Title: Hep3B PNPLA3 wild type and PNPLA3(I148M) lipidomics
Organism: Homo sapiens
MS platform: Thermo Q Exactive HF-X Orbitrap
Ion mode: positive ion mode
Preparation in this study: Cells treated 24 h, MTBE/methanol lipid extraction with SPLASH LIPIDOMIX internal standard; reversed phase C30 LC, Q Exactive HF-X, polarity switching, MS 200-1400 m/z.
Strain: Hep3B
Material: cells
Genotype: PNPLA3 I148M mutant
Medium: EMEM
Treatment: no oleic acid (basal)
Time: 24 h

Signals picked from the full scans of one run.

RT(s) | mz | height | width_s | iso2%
642 | 1638.1474 | 3.3e6 | 7 | 43
642 | 855.5711 | 2.3e6 | 10 | -
642 | 1588.1299 | 1.9e6 | 7 | -
642 | 814.3218 | 1.8e6 | 11 | -
642 | 274.2739 | 1.7e6 | 26 | -
642 | 1524.0973 | 1.1e6 | 10 | -
643 | 1409.1052 | 3.8e6 | 8 | 43
643 | 813.3009 | 3.3e6 | 6 | -
643 | 1462.0841 | 2.5e6 | 10 | -
643 | 1486.0837 | 1.7e6 | 8 | -
643 | 1437.0699 | 1.3e6 | 7 | -
644 | 798.5286 | 2.1e6 | 8 | -
644 | 1451.0878 | 1.3e6 | 12 | -
644 | 819.5911 | 9.8e5 | 9 | -
645 | 760.6283 | 4.7e6 | 8 | -
645 | 854.5657 | 4.2e6 | 11 | -
645 | 1476.1008 | 1.3e6 | 11 | -
645 | 744.4958 | 6.1e6 | 10 | 22
645 | 737.6396 | 4.6e6 | 11 | -
645 | 712.5457 | 2.3e6 | 6 | -
645 | 1444.1775 | 1.9e6 | 5 | -
645 | 739.6105 | 1.1e6 | 6 | -
645 | 864.4918 | 8.0e5 | 6 | -
646 | 858.5992 | 4.3e6 | 11 | -
646 | 600.4685 | 7.3e5 | 7 | -
647 | 1538.1155 | 6.9e6 | 11 | -
647 | 712.0558 | 5.7e6 | 8 | -
647 | 722.5532 | 4.4e6 | 6 | -
647 | 702.0758 | 2.6e6 | 6 | -
647 | 1424.0654 | 2.4e6 | 7 | -
647 | 1450.0842 | 1.8e6 | 12 | -
647 | 1436.0682 | 1.2e6 | 8 | -
647 | 707.8864 | 1.1e6 | 5 | -
648 | 701.0839 | 5.7e6 | 8 | -
648 | 1488.1006 | 3.3e6 | 11 | -
648 | 713.0713 | 2.6e6 | 9 | -
648 | 706.2043 | 1.6e6 | 3 | -
649 | 1570.0833 | 3.6e6 | 7 | 64
649 | 1541.1284 | 1.9e6 | 10 | -
650 | 786.5024 | 6.1e6 | 7 | -
650 | 706.6940 | 1.3e6 | 11 | -
651 | 601.5192 | 2.7e6 | 4 | -
651 | 770.5075 | 2.4e6 | 17 | -
651 | 706.6527 | 2.1e6 | 11 | -
651 | 1597.1029 | 2.1e6 | 5 | -
651 | 715.5093 | 1.7e6 | 5 | -
651 | 1546.0831 | 1.6e6 | 10 | -
652 | 520.5089 | 5.2e6 | 6 | -
652 | 214.3920 | 3.8e6 | 10 | -
652 | 878.5739 | 2.3e6 | 4 | -
652 | 627.5337 | 2.0e6 | 5 | -
653 | 1554.0551 | 6.9e6 | 5 | 58
653 | 820.5858 | 4.9e6 | 9 | -
654 | 649.5194 | 6.7e6 | 11 | -
655 | 732.4541 | 7.0e6 | 15 | -
655 | 732.3889 | 4.1e6 | 11 | -
655 | 664.4919 | 3.3e6 | 8 | -
656 | 1580.0684 | 2.2e6 | 7 | -
656 | 1475.5892 | 1.7e6 | 5 | -
657 | 1486.0805 | 2.9e6 | 7 | -
657 | 735.5240 | 2.0e6 | 15 | -
658 | 650.5226 | 4.1e6 | 9 | -
658 | 727.7808 | 3.4e6 | 11 | -
659 | 738.3892 | 7.1e6 | 9 | -
659 | 1548.0997 | 3.5e6 | 10 | -
659 | 1643.1126 | 2.5e6 | 6 | -
659 | 302.7923 | 2.0e6 | 18 | -
659 | 523.4720 | 1.7e6 | 7 | -
660 | 796.5841 | 4.7e6 | 16 | -
660 | 732.7191 | 3.4e6 | 11 | -
660 | 722.5103 | 2.9e6 | 7 | -
660 | 882.6128 | 2.5e6 | 8 | -
660 | 1572.1015 | 4.0e6 | 7 | 52
660 | 911.5658 | 3.3e6 | 5 | -
661 | 758.6339 | 3.6e6 | 6 | -
661 | 1644.1147 | 2.4e6 | 4 | -
661 | 733.6780 | 2.4e6 | 12 | -
662 | 739.4018 | 3.6e6 | 14 | -
662 | 214.3889 | 2.8e6 | 19 | -
662 | 758.5041 | 2.5e6 | 8 | -
662 | 782.9639 | 2.1e6 | 6 | -
662 | 1525.6052 | 2.0e6 | 6 | -
663 | 789.0129 | 5.4e6 | 5 | -
663 | 776.2078 | 5.3e6 | 10 | -
663 | 783.5045 | 4.2e6 | 9 | -
663 | 884.6154 | 3.6e6 | 11 | -
663 | 777.1998 | 2.8e6 | 10 | -
663 | 748.5263 | 2.0e6 | 5 | -
663 | 760.5350 | 1.8e6 | 4 | -
664 | 783.6406 | 3.9e6 | 8 | -
664 | 786.5280 | 1.8e6 | 9 | -
664 | 1536.0984 | 1.8e6 | 7 | -
665 | 854.5753 | 5.9e6 | 6 | -
665 | 1489.1015 | 3.5e6 | 12 | -
666 | 1619.1081 | 1.5e6 | 8 | -
667 | 214.3926 | 4.6e6 | 17 | -
667 | 1590.1477 | 5.3e6 | 11 | 59
667 | 732.1909 | 2.7e6 | 10 | -
668 | 603.5343 | 6.8e6 | 10 | -
668 | 880.5897 | 6.7e6 | 8 | -
